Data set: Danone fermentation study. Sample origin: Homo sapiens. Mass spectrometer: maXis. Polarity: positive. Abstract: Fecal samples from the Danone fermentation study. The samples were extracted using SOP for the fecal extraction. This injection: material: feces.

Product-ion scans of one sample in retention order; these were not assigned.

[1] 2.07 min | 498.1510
85.031 : 6 | 133.048 : 21 | 153.056 : 14 | 154.067 : 5 | 167.070 : 13 | 169.048 : 5 | 170.059 : 7 | 173.039 : 5 | 178.063 : 5 | 181.049 : 6 | 185.080 : 100 | 186.090 : 11 | 197.080 : 10 | 209.077 : 6 | 227.091 : 17 | 228.100 : 7 | 251.089 : 6 | 251.124 : 19 | 252.129 : 8 | 253.092 : 6 | 259.051 : 4 | 267.120 : 5 | 268.071 : 9 | 272.133 : 5 | 279.041 : 6 | 281.099 : 9 | 283.153 : 5 | 311.049 : 5 | 317.123 : 7 | 337.103 : 8 | 347.125 : 6 | 373.144 : 5 | 403.159 : 7 | 455.129 : 6 | 471.095 : 7 | 498.150 : 34.

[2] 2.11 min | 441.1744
84.043 : 5 | 109.099 : 6 | 119.027 : 4 | 136.070 : 7 | 148.966 : 4 | 161.085 : 4 | 163.066 : 4 | 164.060 : 5 | 165.057 : 4 | 178.087 : 4 | 195.115 : 6 | 205.075 : 4 | 205.105 : 4 | 222.056 : 6 | 225.123 : 4 | 230.079 : 4 | 232.918 : 5 | 233.068 : 5 | 236.131 : 4 | 262.012 : 4 | 277.138 : 7 | 280.133 : 5 | 283.153 : 4 | 300.924 : 4 | 309.121 : 4 | 323.156 : 5 | 324.830 : 4 | 325.089 : 8 | 329.949 : 4 | 337.098 : 6 | 348.171 : 4 | 399.075 : 10 | 422.051 : 4 | 424.126 : 4 | 425.232 : 4 | 441.174 : 100.

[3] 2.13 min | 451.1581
120.047 : 13 | 133.967 : 10 | 135.079 : 9 | 160.993 : 11 | 175.079 : 9 | 195.068 : 10 | 203.025 : 11 | 206.026 : 9 | 233.081 : 16 | 234.081 : 10 | 238.951 : 11 | 242.043 : 10 | 249.114 : 14 | 251.123 : 30 | 252.131 : 9 | 257.135 : 11 | 271.040 : 9 | 276.093 : 11 | 279.100 : 9 | 281.098 : 10 | 291.100 : 16 | 292.181 : 10 | 299.074 : 10 | 301.116 : 12 | 302.157 : 12 | 304.112 : 10 | 315.108 : 15 | 315.162 : 9 | 337.070 : 10 | 343.172 : 10 | 357.058 : 11 | 384.150 : 15 | 387.117 : 9 | 391.191 : 10 | 436.136 : 10 | 451.158 : 100.

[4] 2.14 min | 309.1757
88.075 : 3 | 98.098 : 2 | 105.030 : 2 | 107.046 : 4 | 113.073 : 5 | 116.984 : 2 | 129.114 : 5 | 130.087 : 3 | 131.104 : 4 | 132.984 : 3 | 133.041 : 3 | 137.055 : 2 | 147.125 : 4 | 149.109 : 2 | 161.061 : 7 | 162.063 : 4 | 162.080 : 4 | 169.095 : 2 | 174.145 : 3 | 198.021 : 2 | 199.071 : 3 | 207.067 : 2 | 211.023 : 2 | 219.078 : 3 | 222.074 : 2 | 223.078 : 4 | 239.128 : 3 | 255.102 : 3 | 273.083 : 2 | 288.167 : 2 | 292.083 : 2 | 296.107 : 2 | 297.001 : 3 | 297.117 : 5 | 299.356 : 2 | 309.175 : 100.

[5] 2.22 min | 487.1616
101.061 : 4 | 139.040 : 4 | 150.081 : 5 | 151.061 : 4 | 155.070 : 5 | 157.105 : 7 | 178.110 : 4 | 179.074 : 4 | 190.154 : 5 | 192.088 : 4 | 209.079 : 74 | 210.080 : 11 | 241.144 : 9 | 253.091 : 4 | 267.115 : 5 | 267.152 : 7 | 283.147 : 4 | 299.055 : 5 | 300.149 : 5 | 301.073 : 100 | 302.071 : 15 | 303.082 : 5 | 307.958 : 4 | 309.181 : 4 | 320.088 : 8 | 322.088 : 5 | 359.043 : 6 | 360.140 : 4 | 367.204 : 6 | 372.188 : 4 | 384.154 : 4 | 395.665 : 5 | 416.120 : 4 | 466.703 : 4 | 467.202 : 8 | 477.731 : 4.

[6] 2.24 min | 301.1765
97.076 : 4 | 107.043 : 4 | 113.073 : 4 | 113.101 : 4 | 114.103 : 7 | 129.111 : 4 | 130.087 : 4 | 131.128 : 5 | 140.037 : 3 | 143.073 : 4 | 144.102 : 5 | 153.042 : 4 | 156.060 : 6 | 161.059 : 5 | 171.110 : 3 | 187.095 : 5 | 192.101 : 7 | 194.063 : 3 | 195.111 : 4 | 205.065 : 4 | 206.115 : 3 | 211.093 : 5 | 219.064 : 9 | 225.108 : 4 | 236.081 : 6 | 237.161 : 4 | 261.123 : 4 | 268.128 : 6 | 280.095 : 4 | 281.180 : 4 | 283.085 : 4 | 286.152 : 4 | 292.165 : 4 | 297.112 : 3 | 299.177 : 4 | 301.180 : 100.

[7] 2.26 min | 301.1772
99.042 : 8 | 109.064 : 8 | 109.096 : 8 | 112.090 : 10 | 114.055 : 7 | 114.101 : 15 | 131.127 : 13 | 132.128 : 7 | 133.099 : 7 | 144.078 : 12 | 147.081 : 7 | 147.121 : 9 | 148.048 : 7 | 163.028 : 9 | 168.063 : 10 | 191.069 : 9 | 193.041 : 8 | 194.973 : 8 | 212.028 : 8 | 213.088 : 9 | 220.087 : 8 | 222.117 : 7 | 223.149 : 9 | 231.097 : 10 | 233.067 : 9 | 234.997 : 7 | 240.085 : 11 | 254.044 : 7 | 256.107 : 8 | 267.118 : 9 | 269.315 : 9 | 272.152 : 7 | 277.079 : 7 | 282.127 : 9 | 299.141 : 16 | 301.178 : 100.

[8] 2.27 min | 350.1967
88.019 : 5 | 114.068 : 5 | 114.104 : 8 | 115.048 : 4 | 142.094 : 6 | 145.064 : 4 | 148.051 : 5 | 151.068 : 5 | 154.093 : 4 | 165.076 : 5 | 169.061 : 6 | 199.061 : 7 | 212.078 : 4 | 214.115 : 5 | 220.020 : 5 | 225.091 : 7 | 243.116 : 5 | 248.088 : 4 | 249.156 : 5 | 253.090 : 5 | 255.084 : 6 | 259.134 : 10 | 267.117 : 7 | 271.145 : 6 | 277.156 : 6 | 283.099 : 5 | 283.155 : 5 | 297.155 : 4 | 310.815 : 5 | 315.119 : 9 | 320.667 : 5 | 323.176 : 4 | 341.190 : 12 | 346.942 : 5 | 348.121 : 6 | 350.196 : 100.

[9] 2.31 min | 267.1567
85.062 : 3 | 100.048 : 7 | 109.060 : 5 | 119.048 : 3 | 124.990 : 3 | 128.080 : 3 | 130.062 : 3 | 136.077 : 3 | 140.047 : 3 | 152.037 : 4 | 160.081 : 3 | 160.994 : 3 | 166.098 : 3 | 169.075 : 3 | 183.103 : 3 | 186.129 : 3 | 189.135 : 3 | 202.167 : 3 | 204.145 : 3 | 209.105 : 8 | 212.022 : 3 | 223.183 : 3 | 225.136 : 3 | 225.163 : 3 | 226.108 : 3 | 233.123 : 4 | 244.114 : 3 | 249.114 : 7 | 249.151 : 9 | 250.118 : 3 | 251.131 : 5 | 261.063 : 3 | 265.137 : 5 | 265.171 : 4 | 265.243 : 3 | 267.157 : 100.

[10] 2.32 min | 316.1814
105.034 : 6 | 137.060 : 4 | 149.059 : 100 | 150.063 : 14 | 237.123 : 3 | 316.184 : 11.

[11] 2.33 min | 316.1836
105.034 : 11 | 137.058 : 2 | 149.059 : 100 | 150.064 : 13 | 316.183 : 15.

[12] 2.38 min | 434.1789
95.087 : 5 | 123.044 : 16 | 128.071 : 3 | 137.066 : 3 | 139.038 : 16 | 151.004 : 4 | 151.039 : 40 | 153.091 : 5 | 164.040 : 5 | 165.057 : 4 | 167.079 : 3 | 171.013 : 4 | 184.134 : 4 | 187.075 : 4 | 191.052 : 5 | 206.059 : 3 | 208.038 : 3 | 208.995 : 3 | 223.095 : 4 | 223.172 : 4 | 230.019 : 4 | 243.103 : 5 | 244.077 : 3 | 251.122 : 5 | 288.175 : 4 | 289.071 : 6 | 298.203 : 4 | 303.086 : 100 | 303.181 : 4 | 304.091 : 22 | 305.093 : 7 | 317.098 : 5 | 333.188 : 4 | 412.936 : 3 | 413.217 : 4 | 432.160 : 5.

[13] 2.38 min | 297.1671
101.072 : 6 | 107.087 : 7 | 111.078 : 7 | 117.061 : 6 | 123.119 : 9 | 133.027 : 7 | 133.105 : 8 | 137.073 : 9 | 142.889 : 8 | 153.091 : 6 | 161.099 : 7 | 164.056 : 7 | 166.087 : 7 | 168.065 : 7 | 168.142 : 8 | 176.143 : 6 | 180.096 : 7 | 181.049 : 9 | 192.065 : 8 | 201.171 : 6 | 206.084 : 6 | 207.153 : 8 | 221.127 : 7 | 225.181 : 6 | 236.085 : 7 | 236.180 : 7 | 243.116 : 6 | 245.111 : 7 | 249.089 : 6 | 255.086 : 9 | 260.062 : 10 | 261.165 : 9 | 278.142 : 6 | 279.102 : 7 | 295.133 : 8 | 297.168 : 100.

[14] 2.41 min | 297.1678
100.046 : 4 | 105.032 : 4 | 111.044 : 4 | 114.047 : 4 | 123.091 : 5 | 124.036 : 4 | 127.076 : 4 | 127.114 : 8 | 133.065 : 4 | 151.119 : 5 | 155.080 : 8 | 167.073 : 4 | 173.090 : 4 | 174.131 : 4 | 190.835 : 6 | 193.135 : 6 | 195.081 : 4 | 199.052 : 4 | 210.081 : 5 | 215.014 : 4 | 221.165 : 6 | 229.111 : 4 | 233.135 : 4 | 248.093 : 4 | 254.711 : 6 | 261.153 : 6 | 263.176 : 7 | 267.054 : 4 | 278.180 : 4 | 280.172 : 5 | 280.831 : 7 | 284.068 : 6 | 290.120 : 8 | 295.055 : 5 | 295.148 : 14 | 297.168 : 100.

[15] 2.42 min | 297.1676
83.052 : 12 | 97.068 : 8 | 116.062 : 10 | 130.048 : 8 | 130.068 : 9 | 135.118 : 9 | 151.040 : 9 | 163.079 : 9 | 165.097 : 13 | 183.086 : 15 | 192.032 : 8 | 197.158 : 10 | 201.057 : 9 | 203.061 : 9 | 209.118 : 9 | 212.034 : 9 | 215.085 : 10 | 216.124 : 11 | 225.109 : 10 | 228.011 : 9 | 237.077 : 9 | 239.833 : 12 | 254.161 : 10 | 258.064 : 10 | 261.143 : 9 | 263.034 : 8 | 263.087 : 19 | 266.096 : 8 | 278.162 : 13 | 279.122 : 12 | 281.173 : 14 | 284.079 : 12 | 287.164 : 8 | 295.159 : 21 | 295.207 : 14 | 297.167 : 100.

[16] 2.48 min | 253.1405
100.990 : 3 | 105.070 : 5 | 109.105 : 5 | 112.087 : 4 | 119.084 : 5 | 138.083 : 3 | 149.129 : 5 | 153.065 : 4 | 157.048 : 4 | 157.098 : 3 | 163.125 : 3 | 169.933 : 4 | 173.096 : 4 | 174.136 : 5 | 177.083 : 6 | 189.110 : 5 | 193.133 : 9 | 207.138 : 5 | 213.040 : 6 | 216.758 : 4 | 222.109 : 3 | 227.011 : 4 | 228.087 : 4 | 231.058 : 7 | 234.020 : 4 | 234.125 : 9 | 235.140 : 4 | 235.172 : 5 | 237.076 : 3 | 237.105 : 8 | 238.159 : 4 | 249.036 : 7 | 249.069 : 11 | 251.110 : 3 | 251.270 : 3 | 253.139 : 100.

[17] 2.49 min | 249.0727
98.975 : 7 | 99.978 : 6 | 105.033 : 6 | 121.965 : 7 | 123.041 : 9 | 127.070 : 9 | 132.027 : 10 | 134.097 : 10 | 134.998 : 6 | 138.047 : 8 | 143.107 : 15 | 147.104 : 8 | 153.087 : 7 | 159.033 : 6 | 161.094 : 14 | 163.033 : 7 | 163.069 : 7 | 170.066 : 8 | 171.120 : 7 | 172.057 : 10 | 175.011 : 11 | 186.100 : 7 | 189.106 : 7 | 190.095 : 9 | 203.140 : 8 | 215.159 : 7 | 221.163 : 7 | 225.164 : 7 | 228.102 : 13 | 230.169 : 7 | 231.137 : 12 | 233.112 : 9 | 237.046 : 8 | 241.976 : 7 | 247.152 : 8 | 249.076 : 100.

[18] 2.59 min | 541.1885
111.046 : 9 | 115.038 : 9 | 133.086 : 16 | 151.036 : 12 | 163.069 : 9 | 181.050 : 16 | 192.106 : 10 | 205.044 : 14 | 249.112 : 11 | 259.107 : 14 | 260.160 : 10 | 265.139 : 14 | 267.128 : 14 | 267.158 : 10 | 281.129 : 14 | 283.087 : 11 | 295.147 : 23 | 297.122 : 12 | 301.133 : 13 | 310.093 : 14 | 326.676 : 10 | 329.082 : 16 | 337.101 : 34 | 338.112 : 11 | 338.138 : 10 | 343.101 : 9 | 417.260 : 14 | 431.211 : 10 | 480.217 : 14 | 487.303 : 10 | 508.516 : 10 | 523.279 : 17 | 539.199 : 11 | 539.246 : 13 | 539.294 : 14 | 541.188 : 100.

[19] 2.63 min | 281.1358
80.025 : 3 | 97.100 : 3 | 105.035 : 5 | 107.049 : 4 | 123.080 : 4 | 126.091 : 3 | 129.087 : 4 | 138.053 : 3 | 139.038 : 6 | 146.067 : 3 | 160.041 : 6 | 165.090 : 4 | 167.073 : 4 | 168.094 : 3 | 181.083 : 3 | 181.142 : 3 | 183.104 : 3 | 185.011 : 4 | 193.084 : 4 | 193.934 : 4 | 202.104 : 6 | 204.083 : 5 | 206.051 : 3 | 207.100 : 6 | 211.050 : 3 | 237.162 : 3 | 251.129 : 10 | 252.122 : 5 | 264.163 : 6 | 265.148 : 5 | 267.062 : 3 | 269.055 : 7 | 269.740 : 4 | 270.099 : 4 | 272.098 : 3 | 281.135 : 100.

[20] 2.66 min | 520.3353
87.048 : 10 | 89.061 : 19 | 114.100 : 14 | 133.083 : 50 | 147.066 : 10 | 177.109 : 17 | 179.106 : 13 | 207.098 : 15 | 222.996 : 12 | 248.094 : 10 | 253.098 : 10 | 264.719 : 10 | 265.143 : 17 | 265.161 : 16 | 267.156 : 20 | 270.153 : 10 | 279.127 : 31 | 281.129 : 14 | 283.153 : 14 | 291.127 : 18 | 295.149 : 10 | 305.153 : 13 | 309.129 : 20 | 311.140 : 10 | 323.142 : 11 | 329.090 : 12 | 337.098 : 21 | 353.079 : 12 | 375.212 : 11 | 389.130 : 12 | 501.240 : 18 | 503.248 : 15 | 503.305 : 100 | 504.330 : 14 | 511.157 : 14 | 520.338 : 97.

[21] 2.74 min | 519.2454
74.907 : 4 | 127.041 : 3 | 129.110 : 6 | 133.085 : 5 | 137.060 : 6 | 163.090 : 4 | 175.079 : 4 | 181.050 : 10 | 188.071 : 3 | 191.068 : 6 | 199.064 : 4 | 210.089 : 3 | 212.092 : 3 | 215.024 : 3 | 232.797 : 4 | 243.077 : 5 | 253.082 : 7 | 265.139 : 5 | 267.117 : 3 | 272.108 : 4 | 283.989 : 4 | 285.111 : 8 | 337.107 : 7 | 345.129 : 8 | 357.112 : 5 | 359.168 : 4 | 360.109 : 4 | 369.130 : 3 | 381.096 : 7 | 393.178 : 4 | 442.182 : 4 | 459.216 : 4 | 516.274 : 4 | 517.141 : 4 | 517.222 : 6 | 519.246 : 100.

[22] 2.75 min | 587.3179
137.061 : 25 | 151.038 : 100 | 152.041 : 23 | 169.049 : 15 | 177.054 : 31 | 197.063 : 14 | 204.094 : 26 | 219.064 : 17 | 223.075 : 18 | 247.073 : 17 | 255.098 : 38 | 256.109 : 17 | 258.147 : 15 | 267.155 : 31 | 269.049 : 14 | 273.086 : 21 | 295.089 : 34 | 297.117 : 16 | 298.114 : 18 | 305.173 : 16 | 307.146 : 45 | 313.090 : 60 | 411.186 : 32 | 425.180 : 14 | 432.140 : 14 | 493.151 : 17 | 527.302 : 30 | 544.317 : 35 | 549.694 : 14 | 553.264 : 25 | 570.287 : 21 | 571.302 : 21 | 584.316 : 15 | 585.242 : 22 | 585.273 : 21 | 587.318 : 68.

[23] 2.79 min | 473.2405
89.108 : 1 | 97.077 : 1 | 114.103 : 13 | 115.106 : 1 | 131.130 : 6 | 166.076 : 1 | 177.070 : 1 | 191.071 : 1 | 194.072 : 1 | 195.082 : 4 | 197.058 : 1 | 203.072 : 1 | 219.068 : 1 | 223.075 : 10 | 224.080 : 3 | 237.090 : 2 | 255.102 : 24 | 256.104 : 4 | 257.110 : 1 | 269.118 : 1 | 279.103 : 1 | 297.113 : 17 | 298.116 : 3 | 299.119 : 1 | 308.151 : 1 | 315.123 : 9 | 316.127 : 2 | 325.110 : 1 | 333.145 : 1 | 413.207 : 1 | 414.189 : 4 | 415.195 : 1 | 431.211 : 1 | 455.229 : 1 | 456.212 : 2 | 473.240 : 100.

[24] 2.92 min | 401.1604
149.060 : 17 | 159.080 : 24 | 167.070 : 100 | 173.071 : 20 | 187.079 : 26 | 195.058 : 15 | 205.085 : 23 | 217.088 : 72 | 219.078 : 14 | 220.088 : 15 | 248.085 : 23 | 248.109 : 17 | 251.116 : 18 | 272.151 : 62 | 273.074 : 22 | 273.158 : 24 | 279.100 : 25 | 290.083 : 18 | 295.082 : 15 | 299.081 : 15 | 300.060 : 17 | 308.101 : 16 | 311.131 : 29 | 315.090 : 34 | 316.279 : 16 | 323.092 : 15 | 330.110 : 25 | 331.120 : 25 | 336.098 : 26 | 339.119 : 16 | 351.126 : 14 | 383.149 : 47 | 384.152 : 15 | 399.248 : 21 | 399.312 : 41 | 401.163 : 65.

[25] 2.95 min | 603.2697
209.048 : 3 | 227.060 : 16 | 245.069 : 30 | 246.070 : 3 | 263.081 : 38 | 264.082 : 3 | 281.094 : 3 | 415.164 : 100 | 416.167 : 19 | 417.170 : 4 | 433.174 : 5.

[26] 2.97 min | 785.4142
89.061 : 1 | 181.052 : 2 | 195.149 : 2 | 232.068 : 2 | 285.141 : 2 | 289.054 : 2 | 332.142 : 2 | 338.129 : 1 | 339.119 : 2 | 340.094 : 1 | 357.130 : 1 | 365.193 : 2 | 366.145 : 1 | 366.194 : 3 | 367.207 : 3 | 385.185 : 1 | 389.171 : 2 | 408.218 : 2 | 411.178 : 2 | 412.171 : 2 | 416.184 : 2 | 435.140 : 1 | 445.181 : 14 | 446.187 : 3 | 469.198 : 1 | 473.147 : 4 | 534.213 : 1 | 582.213 : 1 | 587.988 : 2 | 599.073 : 2 | 599.273 : 5 | 630.792 : 2 | 781.462 : 4 | 782.458 : 2 | 783.321 : 1 | 785.416 : 100.

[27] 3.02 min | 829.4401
89.059 : 3 | 109.048 : 2 | 177.053 : 2 | 196.100 : 2 | 205.045 : 2 | 213.113 : 2 | 231.055 : 2 | 238.092 : 2 | 243.106 : 2 | 280.030 : 2 | 282.101 : 2 | 294.181 : 2 | 324.154 : 2 | 331.117 : 2 | 335.127 : 2 | 344.899 : 2 | 363.161 : 2 | 365.202 : 2 | 371.111 : 2 | 377.226 : 2 | 388.155 : 2 | 398.188 : 2 | 430.137 : 2 | 453.175 : 2 | 454.200 : 2 | 476.677 : 2 | 522.909 : 2 | 568.549 : 3 | 747.276 : 2 | 793.220 : 2 | 793.722 : 2 | 825.284 : 2 | 825.487 : 2 | 826.681 : 2 | 827.255 : 2 | 829.439 : 100.

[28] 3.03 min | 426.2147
89.058 : 4 | 113.062 : 4 | 123.072 : 4 | 124.084 : 3 | 133.084 : 7 | 149.059 : 6 | 162.140 : 4 | 163.121 : 4 | 165.054 : 5 | 168.075 : 4 | 177.093 : 5 | 177.112 : 4 | 180.099 : 6 | 181.048 : 8 | 225.142 : 4 | 232.073 : 4 | 251.111 : 4 | 255.092 : 5 | 269.208 : 4 | 273.067 : 3 | 274.142 : 4 | 277.101 : 5 | 297.120 : 4 | 303.170 : 4 | 393.195 : 3 | 394.214 : 4 | 407.264 : 3 | 415.230 : 9 | 420.191 : 4 | 423.103 : 3 | 424.190 : 4 | 424.223 : 4 | 424.263 : 3 | 426.217 : 100.

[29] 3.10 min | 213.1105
105.033 : 25 | 106.037 : 30 | 149.059 : 40 | 150.063 : 100 | 151.064 : 5 | 213.112 : 4.

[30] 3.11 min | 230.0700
77.040 : 3 | 95.050 : 3 | 105.033 : 58 | 106.036 : 7 | 117.002 : 1 | 145.017 : 3 | 149.060 : 20 | 150.062 : 16 | 151.070 : 1 | 160.992 : 8 | 163.027 : 5 | 164.029 : 1 | 179.002 : 12 | 181.036 : 6 | 197.012 : 25 | 198.014 : 1 | 207.055 : 9 | 211.097 : 1 | 212.100 : 3 | 215.022 : 36 | 216.026 : 3 | 225.063 : 7 | 230.071 : 100.

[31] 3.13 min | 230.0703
77.039 : 3 | 95.049 : 3 | 105.034 : 60 | 106.038 : 6 | 119.002 : 2 | 145.016 : 3 | 149.059 : 13 | 150.062 : 16 | 160.991 : 6 | 163.029 : 7 | 179.002 : 18 | 180.006 : 2 | 180.997 : 1 | 181.038 : 8 | 197.012 : 26 | 198.012 : 2 | 207.053 : 9 | 211.097 : 1 | 212.104 : 2 | 215.024 : 33 | 216.026 : 3 | 225.065 : 5 | 230.070 : 100.

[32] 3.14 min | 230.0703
89.061 : 2 | 95.054 : 1 | 105.033 : 60 | 106.037 : 9 | 145.016 : 3 | 145.110 : 2 | 149.061 : 19 | 150.063 : 17 | 160.990 : 4 | 163.029 : 7 | 173.097 : 1 | 179.001 : 15 | 180.002 : 1 | 181.038 : 10 | 185.078 : 1 | 197.013 : 34 | 204.093 : 2 | 207.053 : 8 | 210.220 : 2 | 211.075 : 2 | 212.102 : 4 | 215.023 : 35 | 216.023 : 4 | 217.068 : 1 | 219.024 : 2 | 225.062 : 4 | 226.066 : 3 | 230.070 : 100.

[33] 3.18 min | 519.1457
179.000 : 13 | 179.101 : 12 | 185.069 : 11 | 205.056 : 18 | 210.973 : 14 | 215.136 : 12 | 216.135 : 14 | 225.076 : 19 | 233.079 : 15 | 233.112 : 17 | 234.084 : 12 | 285.086 : 11 | 289.096 : 12 | 302.093 : 17 | 305.138 : 30 | 306.141 : 32 | 307.117 : 18 | 307.149 : 27 | 307.199 : 25 | 309.137 : 12 | 311.151 : 27 | 330.052 : 26 | 337.109 : 17 | 349.183 : 12 | 365.031 : 22 | 384.154 : 12 | 411.928 : 15 | 413.711 : 12 | 421.158 : 17 | 439.186 : 11 | 470.699 : 11 | 475.553 : 12 | 502.297 : 13 | 506.256 : 12 | 517.304 : 15 | 519.143 : 100.

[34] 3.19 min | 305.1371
94.073 : 7 | 97.104 : 7 | 104.106 : 6 | 122.058 : 8 | 129.045 : 7 | 129.072 : 6 | 139.085 : 9 | 143.071 : 11 | 157.084 : 7 | 158.082 : 8 | 163.021 : 10 | 164.066 : 14 | 165.004 : 10 | 171.106 : 8 | 172.084 : 7 | 175.092 : 6 | 178.980 : 7 | 179.004 : 14 | 180.104 : 16 | 182.059 : 9 | 184.127 : 6 | 193.098 : 7 | 207.007 : 7 | 216.138 : 15 | 225.084 : 9 | 226.083 : 7 | 234.146 : 6 | 243.054 : 11 | 243.117 : 10 | 260.134 : 9 | 261.150 : 9 | 267.057 : 10 | 273.119 : 8 | 285.170 : 7 | 289.160 : 14 | 305.139 : 100.

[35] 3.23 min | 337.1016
98.027 : 1 | 121.051 : 1 | 127.037 : 1 | 134.097 : 1 | 136.072 : 1 | 146.100 : 1 | 151.036 : 1 | 163.110 : 1 | 178.086 : 1 | 183.043 : 1 | 189.098 : 1 | 193.040 : 1 | 198.947 : 1 | 221.080 : 1 | 230.070 : 1 | 230.090 : 1 | 257.133 : 1 | 258.018 : 1 | 262.137 : 1 | 273.094 : 1 | 279.122 : 1 | 281.159 : 1 | 295.049 : 1 | 301.079 : 1 | 301.191 : 1 | 310.171 : 1 | 316.109 : 1 | 318.214 : 1 | 335.110 : 1 | 335.184 : 11 | 337.105 : 100.

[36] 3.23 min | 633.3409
89.059 : 12 | 90.063 : 4 | 133.086 : 14 | 137.060 : 3 | 177.111 : 17 | 240.160 : 4 | 293.188 : 4 | 297.063 : 3 | 305.167 : 4 | 321.168 : 3 | 328.118 : 4 | 337.104 : 6 | 337.173 : 5 | 344.159 : 4 | 349.180 : 6 | 351.189 : 6 | 352.183 : 3 | 365.138 : 8 | 387.187 : 4 | 393.205 : 8 | 422.169 : 3 | 436.093 : 6 | 437.234 : 5 | 479.193 : 4 | 481.282 : 4 | 525.277 : 6 | 536.330 : 4 | 617.282 : 4 | 622.349 : 14 | 622.852 : 13 | 623.338 : 6 | 623.376 : 4 | 630.328 : 33 | 630.831 : 17 | 631.336 : 11 | 633.343 : 100.

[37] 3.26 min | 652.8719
87.042 : 2 | 89.063 : 5 | 133.084 : 7 | 177.111 : 4 | 181.046 : 3 | 251.077 : 2 | 258.131 : 2 | 267.082 : 2 | 277.158 : 2 | 319.126 : 2 | 335.188 : 3 | 336.180 : 3 | 337.025 : 3 | 337.105 : 100 | 337.159 : 3 | 338.111 : 20 | 339.110 : 5 | 351.176 : 3 | 375.118 : 3 | 393.223 : 2 | 481.265 : 5 | 496.126 : 2 | 622.857 : 2 | 641.882 : 4 | 642.376 : 4 | 644.369 : 7 | 644.869 : 9 | 645.365 : 2 | 645.863 : 3 | 649.294 : 2.

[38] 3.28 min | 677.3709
89.058 : 7 | 133.084 : 9 | 177.111 : 3 | 235.104 : 2 | 239.149 : 4 | 267.086 : 3 | 291.138 : 2 | 305.167 : 3 | 333.172 : 2 | 335.174 : 3 | 337.103 : 17 | 338.103 : 3 | 349.173 : 2 | 349.211 : 2 | 351.175 : 5 | 351.213 : 4 | 363.180 : 4 | 365.138 : 20 | 365.194 : 4 | 366.142 : 5 | 367.139 : 3 | 367.209 : 3 | 393.217 : 3 | 437.242 : 2 | 451.194 : 2 | 503.258 : 3 | 609.332 : 2 | 657.320 : 2 | 666.376 : 18 | 666.870 : 7 | 667.381 : 5 | 674.354 : 20 | 674.868 : 19 | 675.301 : 6 | 675.364 : 12 | 677.363 : 100.

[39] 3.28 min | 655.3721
89.060 : 90 | 95.048 : 11 | 120.079 : 11 | 133.063 : 11 | 133.087 : 100 | 177.114 : 37 | 205.047 : 21 | 217.095 : 17 | 243.120 : 14 | 283.131 : 11 | 283.174 : 20 | 293.112 : 14 | 321.117 : 11 | 327.181 : 11 | 337.101 : 46 | 338.108 : 76 | 338.172 : 12 | 339.114 : 12 | 353.190 : 13 | 365.153 : 11 | 415.151 : 11 | 426.238 : 18 | 445.217 : 13 | 470.275 : 15 | 496.150 : 14 | 542.551 : 11 | 633.367 : 14 | 644.362 : 40 | 644.864 : 35 | 645.335 : 14 | 652.286 : 12 | 652.341 : 39 | 652.847 : 37 | 653.223 : 16 | 653.336 : 28 | 653.379 : 26.

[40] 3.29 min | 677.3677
89.060 : 18 | 123.083 : 3 | 133.083 : 6 | 137.059 : 3 | 168.105 : 4 | 177.111 : 5 | 233.072 : 3 | 277.098 : 3 | 297.186 : 3 | 321.120 : 3 | 335.184 : 6 | 337.105 : 27 | 338.110 : 5 | 349.218 : 2 | 351.213 : 5 | 353.216 : 3 | 363.181 : 4 | 365.138 : 33 | 365.191 : 5 | 366.135 : 12 | 367.205 : 3 | 393.211 : 6 | 394.219 : 3 | 409.171 : 3 | 481.258 : 4 | 525.281 : 3 | 630.305 : 3 | 666.376 : 12 | 666.878 : 5 | 667.383 : 4 | 667.886 : 4 | 668.396 : 3 | 674.357 : 21 | 674.870 : 18 | 675.381 : 12 | 677.366 : 100.
